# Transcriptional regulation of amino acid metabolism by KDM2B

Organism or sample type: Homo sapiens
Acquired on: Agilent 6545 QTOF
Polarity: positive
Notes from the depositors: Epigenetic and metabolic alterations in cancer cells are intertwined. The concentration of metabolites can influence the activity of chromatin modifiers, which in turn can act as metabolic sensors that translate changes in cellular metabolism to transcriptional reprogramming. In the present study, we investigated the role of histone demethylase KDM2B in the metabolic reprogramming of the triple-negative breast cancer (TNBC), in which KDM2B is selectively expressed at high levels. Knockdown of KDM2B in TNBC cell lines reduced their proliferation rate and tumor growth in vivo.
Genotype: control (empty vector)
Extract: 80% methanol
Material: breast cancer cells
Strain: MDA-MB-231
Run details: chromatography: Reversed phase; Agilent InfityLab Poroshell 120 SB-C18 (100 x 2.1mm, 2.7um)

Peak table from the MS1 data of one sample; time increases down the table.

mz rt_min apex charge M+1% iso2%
252.197 9.57 4.8e5 - - -
218.211 9.58 1.5e6 1 12 -
619.271 9.58 3.7e5 2 54 -
443.408 9.58 3.5e5 2 56 -
320.206 9.58 2.3e5 1 14 -
611.271 9.60 1.0e6 2 62 -
381.111 9.60 5.2e5 1 20 -
285.265 9.60 3.8e5 3 61 -
296.610 9.60 2.0e5 3 28 -
101.096 9.61 4.2e5 - - -
775.415 9.62 6.8e5 3 117 -
582.064 9.62 4.1e5 2 53 -
581.813 9.62 4.0e5 2 80 -
161.096 9.62 3.0e5 - - -
883.281 9.62 2.0e5 - - -
346.222 9.63 3.8e5 1 21 -
375.097 9.63 3.0e5 - - -
398.174 9.63 2.4e5 1 21 -
883.484 9.63 2.2e5 - - -
316.211 9.63 2.2e5 - - -
883.079 9.63 2.0e5 - - -
1103.599 9.63 1.7e5 2 140 -
711.387 9.63 1.6e5 3 101 -
335.105 9.64 3.0e5 - - -
282.132 9.67 1.1e6 1 15 -
262.164 9.67 3.5e5 1 15 -
237.075 9.67 2.9e5 - - -
195.086 9.67 2.7e5 - - -
228.136 9.67 2.4e5 - - -
234.133 9.67 1.7e5 - - -
179.063 9.68 1.0e6 - - -
290.597 9.68 3.5e5 3 59 -
290.195 9.68 3.5e5 - - -
117.102 9.69 4.1e5 - - -
213.112 9.69 3.2e5 - - -
218.138 9.70 1.9e5 - - -
176.093 9.70 1.7e5 - - -
288.195 9.71 2.4e5 - - -
390.248 9.72 1.7e5 - - -
360.237 9.74 2.8e5 1 22 -
643.341 9.75 4.2e5 2 84 -
663.128 9.75 3.9e5 2 44 -
662.877 9.75 2.5e5 2 126 -
883.503 9.75 1.6e5 3 153 -
169.085 9.76 7.7e5 - - -
644.828 9.76 2.0e5 2 80 -
232.154 9.77 7.6e5 1 12 -
113.060 9.77 4.1e5 - - -
141.091 9.77 4.0e5 - - -
89.079 9.77 2.7e5 - - -
204.122 9.77 2.6e5 1 23 -
208.154 9.78 9.8e5 - - -
125.096 9.78 6.6e5 - - -
131.106 9.78 4.7e5 - - -
246.206 9.78 2.9e5 1 13 -
357.235 9.80 8.9e5 2 38 -
151.111 9.80 6.3e5 - - -
258.169 9.80 4.7e5 - - -
550.322 9.80 3.1e5 1 34 -
303.227 9.80 2.8e5 - - -
93.070 9.80 2.3e5 - - -
186.148 9.80 1.6e5 - - -
464.372 9.82 4.9e5 - - -
404.264 9.82 2.8e5 - - -
153.127 9.82 2.2e5 - - -
283.262 9.82 1.8e5 - - -
893.475 9.83 1.5e6 2 95 -
309.228 9.83 9.2e5 1 17 -
376.232 9.83 4.6e5 - - -
211.096 9.83 3.1e5 - - -
256.153 9.83 2.3e5 - - -
213.159 9.83 2.2e5 - - -
316.272 9.87 2.1e5 2 35 -
260.185 9.88 6.6e5 1 12 -
215.127 9.88 4.1e5 - - -
348.201 9.88 2.7e5 1 16 -
555.286 9.89 5.0e5 1 25 5
229.143 9.89 2.2e5 - - -
297.120 9.89 1.6e5 - - -
276.180 9.91 3.9e5 1 9 -
248.148 9.91 3.0e5 - - -
385.174 9.91 2.0e5 - - -
203.127 9.93 4.7e5 - - -
195.101 9.93 1.7e5 - - -
217.143 9.94 9.4e5 1 12 -
189.111 9.94 6.6e5 - - -
518.260 9.95 9.0e5 2 56 -
486.006 9.95 1.8e5 1 32 -
400.120 9.96 8.3e5 1 24 -
868.137 9.96 7.1e5 3 161 -
296.083 9.96 6.0e5 1 13 -
243.087 9.96 5.9e5 - - -
377.044 9.96 5.7e5 1 24 -
290.159 9.96 3.1e5 1 13 -
183.101 9.98 1.7e5 - - -
379.248 10.02 5.7e5 2 41 -
358.222 10.02 1.6e5 - - -
495.280 10.02 1.6e5 3 95 -
552.289 10.04 1.3e6 3 106 -
827.930 10.04 2.9e5 2 115 -
